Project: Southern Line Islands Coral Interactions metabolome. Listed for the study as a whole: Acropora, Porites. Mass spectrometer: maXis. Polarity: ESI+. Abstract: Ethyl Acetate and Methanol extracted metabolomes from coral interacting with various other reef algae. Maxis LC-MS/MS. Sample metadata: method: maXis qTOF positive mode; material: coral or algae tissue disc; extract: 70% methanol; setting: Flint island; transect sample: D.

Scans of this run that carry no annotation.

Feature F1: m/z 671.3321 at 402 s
275.134 216
283.018 605
389.303 285
393.309 212
404.267 208
411.288 278
458.240 220
491.245 228
496.326 224
671.327 999

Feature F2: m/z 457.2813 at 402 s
176.993 99
195.005 69
203.142 49
233.155 44
286.196 65
292.944 49
351.156 43
399.228 72
417.239 999
418.242 103

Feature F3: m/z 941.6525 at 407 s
104.105 216
439.310 81
446.273 79
482.359 192
504.342 999
505.347 385
506.340 90
574.294 67
587.322 62
923.327 65

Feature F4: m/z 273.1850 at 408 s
104.109 999
122.092 192
140.048 211
150.047 189
150.962 179
156.974 342
159.057 182
198.140 169
221.006 299
241.003 260

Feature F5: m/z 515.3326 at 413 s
123.039 555
140.142 999
145.100 580
173.173 802
216.078 703
253.146 605
295.114 605
428.019 543
457.294 641
507.423 543

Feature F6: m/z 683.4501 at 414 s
133.980 783
223.133 866
299.090 716
371.153 749
389.215 766
427.333 899
430.284 766
473.741 716
516.019 682
518.305 999

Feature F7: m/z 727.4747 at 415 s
104.108 182
173.092 195
175.132 174
388.288 178
401.156 191
459.059 191
527.832 191
537.750 187
546.783 187
727.468 999

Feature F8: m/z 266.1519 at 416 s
98.984 999
124.114 190
126.002 156
136.930 163
156.033 183
156.975 163
170.987 176
185.883 159
195.095 163
210.962 163

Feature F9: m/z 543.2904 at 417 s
103.099 198
147.015 999
165.025 793
165.094 191
216.133 247
216.192 187
244.992 273
334.227 187
382.120 191
403.222 183

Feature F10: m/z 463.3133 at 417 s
130.946 863
137.054 787
155.014 742
177.070 727
292.295 863
308.868 696
331.674 787
332.214 666
337.161 999
451.333 696

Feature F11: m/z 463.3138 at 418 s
95.091 447
229.073 403
243.114 358
292.300 999
302.005 388
310.303 380
338.169 373
401.199 380
419.178 507
443.780 410

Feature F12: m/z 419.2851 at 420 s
156.074 808
199.178 888
268.170 777
285.106 761
291.039 777
297.261 777
357.216 840
360.731 793
390.193 808
417.299 999

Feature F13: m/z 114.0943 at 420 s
104.912 265
114.091 999

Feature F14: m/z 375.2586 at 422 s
123.024 859
136.079 859
137.110 999
149.015 879
165.051 859
173.128 919
249.103 819
281.159 899
313.196 799
319.230 839

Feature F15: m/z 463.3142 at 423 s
98.986 776
135.062 947
147.041 896
176.071 827
176.925 913
325.135 965
341.173 844
390.067 999
398.198 827
461.340 913

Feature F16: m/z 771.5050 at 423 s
175.127 716
184.075 716
199.178 682
209.081 849
266.280 799
388.296 682
419.241 716
450.252 749
498.794 833
700.302 999

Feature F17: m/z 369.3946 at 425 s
70.926 205
95.086 171
137.054 183
184.069 171
224.114 175
225.164 171
244.005 194
271.150 198
324.320 999
326.333 253

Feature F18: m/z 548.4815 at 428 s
149.022 95
247.210 160
270.315 999
291.235 139
341.301 99
342.309 104
344.929 104
461.264 116
487.279 135
525.406 95

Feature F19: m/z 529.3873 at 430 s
83.037 351
104.108 625
121.066 549
147.077 587
184.073 938
185.075 602
258.286 374
261.163 343
283.986 381
342.305 999

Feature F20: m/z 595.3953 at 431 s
104.104 741
119.091 725
207.992 757
285.057 838
319.896 789
335.214 773
366.218 757
478.422 934
523.820 999
544.105 757

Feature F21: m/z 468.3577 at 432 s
136.919 168
155.014 261
294.315 999
295.316 148
312.322 231
313.322 143
378.867 128
392.291 158
465.324 161
466.317 238

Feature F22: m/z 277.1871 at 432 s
103.053 447
105.028 464
135.120 377
136.077 430
137.063 386
149.022 999
166.962 438
169.015 430
220.944 350
246.034 368

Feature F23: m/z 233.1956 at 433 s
104.021 252
106.977 258
129.072 279
133.067 274
135.076 263
158.929 231
174.135 231
206.128 279
217.156 999
219.037 231

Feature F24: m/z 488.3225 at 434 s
120.967 80
145.997 136
176.992 474
195.001 170
365.300 170
427.257 161
445.270 999
446.274 235
447.276 125
479.241 77

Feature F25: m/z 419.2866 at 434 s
111.041 730
119.089 857
127.036 872
235.089 698
257.009 761
271.184 714
293.134 999
329.182 714
361.223 666
371.232 935

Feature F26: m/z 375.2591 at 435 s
105.065 692
111.088 999
135.091 923
135.120 707
154.938 677
169.031 845
169.106 707
234.918 692
239.174 768
302.172 707

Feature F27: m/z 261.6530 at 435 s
105.073 386
123.079 318
133.131 363
134.097 318
136.930 999
151.077 340
152.955 303
154.940 280
224.115 295
259.285 379

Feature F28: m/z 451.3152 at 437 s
147.040 328
237.142 381
251.161 444
332.198 603
387.148 362
400.254 381
415.283 647
433.293 999
434.297 319
451.309 642

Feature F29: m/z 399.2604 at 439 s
99.079 753
135.115 768
136.937 891
155.108 738
174.950 938
191.041 768
212.994 722
311.296 999
391.212 707
397.294 645

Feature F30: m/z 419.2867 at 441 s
121.067 818
136.930 854
243.059 836
243.947 818
254.964 926
257.235 799
270.142 818
280.092 999
333.184 799
417.253 981
